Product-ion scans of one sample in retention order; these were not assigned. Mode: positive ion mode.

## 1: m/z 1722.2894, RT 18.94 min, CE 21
{180.105, 89}; {199.156, 80}; {233.044, 79}; {244.291, 81}; {246.285, 80}; {266.517, 81}; {269.773, 76}; {347.110, 81};
{394.111, 97}; {694.266, 87}; {880.309, 100}; {979.191, 90}; {1057.407, 81}

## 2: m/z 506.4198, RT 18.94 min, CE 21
{75.030, 61}; {88.112, 78}; {116.107, 100}; {143.039, 58}; {184.972, 58}; {203.855, 63}; {224.267, 63}; {272.011, 58};
{288.310, 64}

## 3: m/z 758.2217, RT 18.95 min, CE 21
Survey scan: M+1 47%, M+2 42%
{102.128, 3}; {136.169, 3}; {149.045, 10}; {221.085, 6}; {225.044, 5}; {239.094, 4}; {281.051, 13}; {299.062, 35};
{327.096, 3}; {341.017, 7}; {349.295, 3}; {355.070, 11}; {359.028, 14}; {415.036, 9}; {429.089, 11}; {503.107, 10};
{565.596, 4}; {574.718, 4}; {758.221, 100}

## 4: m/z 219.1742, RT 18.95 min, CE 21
{51.962, 2}; {82.913, 3}; {140.177, 2}; {219.174, 100}

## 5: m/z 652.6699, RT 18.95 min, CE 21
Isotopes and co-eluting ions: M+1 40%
{79.968, 7}; {88.112, 100}; {89.911, 7}; {238.886, 6}; {309.696, 8}; {458.132, 9}; {515.580, 7}; {565.567, 7};
{593.595, 8}; {621.100, 7}; {652.673, 33}

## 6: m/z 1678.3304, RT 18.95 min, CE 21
{150.043, 75}; {223.754, 72}; {400.551, 76}; {456.434, 73}; {556.542, 78}; {565.291, 76}; {761.737, 77}; {1391.974, 100};
{1405.553, 72}

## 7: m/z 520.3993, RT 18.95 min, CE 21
{65.019, 86}; {107.117, 84}; {110.116, 93}; {242.168, 100}

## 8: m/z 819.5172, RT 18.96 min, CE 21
{108.920, 73}; {158.154, 100}; {169.011, 75}; {204.823, 86}; {687.697, 81}

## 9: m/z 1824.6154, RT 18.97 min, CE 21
{166.336, 86}; {196.868, 100}; {638.973, 86}; {641.781, 97}; {729.977, 96}; {1126.696, 91}; {1463.661, 100}

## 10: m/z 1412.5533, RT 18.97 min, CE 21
{155.048, 91}; {270.210, 100}; {512.057, 93}; {1325.955, 99}

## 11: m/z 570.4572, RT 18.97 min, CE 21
{88.106, 14}; {89.053, 14}; {89.060, 32}; {133.086, 14}; {260.858, 15}; {263.187, 17}; {268.874, 15}; {272.858, 14};
{371.227, 26}; {570.458, 100}

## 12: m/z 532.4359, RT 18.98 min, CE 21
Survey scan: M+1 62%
{57.137, 18}; {142.123, 100}; {165.273, 19}; {174.510, 20}; {225.421, 21}; {459.728, 18}

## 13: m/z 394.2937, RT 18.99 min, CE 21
{74.058, 35}; {149.023, 50}; {151.029, 56}; {195.124, 41}; {197.838, 37}; {209.117, 100}; {262.257, 35}; {281.921, 44};
{387.317, 38}

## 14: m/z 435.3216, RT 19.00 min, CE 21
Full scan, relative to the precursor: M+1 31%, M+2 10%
{235.243, 33}; {385.815, 28}; {391.854, 30}; {435.325, 100}

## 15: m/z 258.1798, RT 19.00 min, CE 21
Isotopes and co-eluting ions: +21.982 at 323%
{90.085, 3}; {103.937, 3}; {196.005, 7}; {214.983, 3}; {222.250, 3}; {258.179, 100}

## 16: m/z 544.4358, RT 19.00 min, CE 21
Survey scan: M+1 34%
{88.112, 46}; {154.073, 47}; {158.964, 71}; {227.083, 100}; {300.218, 46}; {383.027, 55}; {461.500, 65}

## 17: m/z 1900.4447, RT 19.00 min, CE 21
{175.890, 15}; {203.085, 100}; {409.181, 20}; {736.987, 18}; {814.471, 18}; {1199.875, 18}

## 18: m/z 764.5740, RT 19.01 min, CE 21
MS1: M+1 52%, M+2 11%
{102.128, 100}; {607.389, 1}; {663.453, 1}; {764.574, 34}

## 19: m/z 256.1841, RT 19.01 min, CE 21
{125.107, 1}; {194.009, 4}; {256.184, 100}

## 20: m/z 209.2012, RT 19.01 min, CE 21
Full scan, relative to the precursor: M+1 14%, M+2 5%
{149.023, 4}; {209.201, 100}

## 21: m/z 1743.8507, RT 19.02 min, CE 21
{166.909, 72}; {174.126, 71}; {220.672, 88}; {237.344, 76}; {399.992, 84}; {594.182, 81}; {1300.196, 86}; {1321.786, 100}

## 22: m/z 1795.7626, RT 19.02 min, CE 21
{169.447, 87}; {182.439, 85}; {253.711, 76}; {289.674, 82}; {298.671, 86}; {339.424, 89}; {481.068, 76}; {625.097, 89};
{675.377, 80}; {952.827, 100}

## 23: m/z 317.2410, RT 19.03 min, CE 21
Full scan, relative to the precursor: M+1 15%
{51.036, 8}; {102.128, 100}; {124.975, 8}

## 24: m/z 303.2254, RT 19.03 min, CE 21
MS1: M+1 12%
{88.112, 16}; {102.128, 100}; {103.972, 7}

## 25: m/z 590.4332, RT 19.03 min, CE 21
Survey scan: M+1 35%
{102.128, 100}; {223.757, 17}; {321.917, 18}; {558.064, 18}; {590.430, 27}

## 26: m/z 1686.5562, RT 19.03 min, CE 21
{179.162, 81}; {224.364, 73}; {282.105, 84}; {287.367, 70}; {288.550, 72}; {419.835, 100}; {716.024, 91}; {865.125, 90};
{926.472, 96}; {1028.410, 82}

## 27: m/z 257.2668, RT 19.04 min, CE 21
{151.178, 1}; {194.010, 1}; {195.013, 3}; {203.085, 5}; {217.133, 1}; {217.774, 1}; {257.267, 100}

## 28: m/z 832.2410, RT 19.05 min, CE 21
{103.889, 6}; {149.045, 7}; {170.191, 7}; {186.077, 6}; {221.084, 10}; {236.014, 6}; {239.096, 9}; {248.985, 7};
{281.050, 13}; {299.061, 16}; {301.342, 6}; {304.023, 6}; {313.767, 5}; {334.232, 6}; {341.020, 6}; {355.070, 51};
{359.027, 8}; {369.810, 7}; {415.036, 16}; {429.473, 7}; {475.365, 6}; {535.366, 7}; {779.930, 6}; {832.239, 100}

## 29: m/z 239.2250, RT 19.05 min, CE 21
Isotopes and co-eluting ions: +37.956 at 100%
{58.006, 7}; {102.128, 100}

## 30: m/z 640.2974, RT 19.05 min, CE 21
{76.089, 16}; {102.128, 100}; {111.926, 14}; {115.938, 14}; {123.166, 16}; {162.130, 16}; {165.215, 15}; {462.224, 17};
{470.733, 15}; {571.416, 15}; {611.172, 14}

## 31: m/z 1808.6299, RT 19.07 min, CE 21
{150.635, 81}; {164.413, 79}; {191.456, 90}; {199.805, 78}; {226.064, 84}; {245.322, 81}; {255.503, 73}; {281.546, 82};
{325.558, 85}; {842.029, 89}; {888.488, 100}; {1118.006, 93}; {1773.632, 99}

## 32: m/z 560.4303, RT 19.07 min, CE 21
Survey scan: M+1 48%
{95.029, 38}; {96.015, 36}; {97.018, 38}; {102.128, 47}; {103.969, 36}; {134.824, 39}; {158.963, 44}; {170.154, 100};
{209.813, 40}; {237.283, 45}; {344.398, 38}

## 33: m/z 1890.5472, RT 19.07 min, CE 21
{150.969, 76}; {174.180, 74}; {174.725, 83}; {194.997, 77}; {1045.290, 99}; {1180.750, 100}; {1471.804, 82}

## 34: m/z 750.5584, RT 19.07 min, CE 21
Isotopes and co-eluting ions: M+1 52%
{88.112, 100}; {551.327, 1}; {607.391, 1}; {663.454, 1}; {750.558, 54}

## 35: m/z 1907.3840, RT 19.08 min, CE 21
{171.938, 73}; {209.407, 77}; {264.928, 78}; {333.692, 74}; {340.130, 78}; {353.930, 73}; {438.614, 76}; {453.707, 87};
{727.611, 82}; {1256.939, 91}; {1373.422, 91}; {1377.032, 100}

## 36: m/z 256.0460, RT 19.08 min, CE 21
{125.107, 10}; {194.009, 60}; {256.046, 100}

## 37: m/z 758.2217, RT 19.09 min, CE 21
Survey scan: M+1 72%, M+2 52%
{149.045, 5}; {167.056, 4}; {221.084, 7}; {225.044, 5}; {239.095, 5}; {281.052, 12}; {299.062, 29}; {341.018, 8};
{355.070, 14}; {359.029, 13}; {375.721, 3}; {415.036, 12}; {429.089, 9}; {435.946, 3}; {444.450, 3}; {503.106, 9};
{758.222, 100}

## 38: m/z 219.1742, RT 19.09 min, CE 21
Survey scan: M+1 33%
{161.804, 2}; {177.091, 3}; {219.174, 100}

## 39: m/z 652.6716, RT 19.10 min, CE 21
{88.112, 100}; {128.867, 6}; {261.076, 7}; {455.165, 7}; {565.568, 9}; {577.699, 7}; {652.671, 26}

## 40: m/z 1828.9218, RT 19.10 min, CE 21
{151.450, 73}; {172.953, 100}; {190.339, 70}; {208.189, 74}; {235.304, 68}; {259.016, 69}; {291.615, 82}; {480.857, 77};
{489.384, 78}; {493.958, 73}; {625.111, 88}; {625.703, 88}; {714.180, 85}; {1284.740, 80}; {1398.873, 76}

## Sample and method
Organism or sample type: Homo sapiens; human cytomegalovirus
Mass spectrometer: Thermo Orbitrap Exploris 240
Treatment: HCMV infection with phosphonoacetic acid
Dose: 100 ug/mL
Strain: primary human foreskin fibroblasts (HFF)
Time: 72 hours post infection
Material: cultured primary fibroblast cells
Method: positive mode, reversed phase C18
Project: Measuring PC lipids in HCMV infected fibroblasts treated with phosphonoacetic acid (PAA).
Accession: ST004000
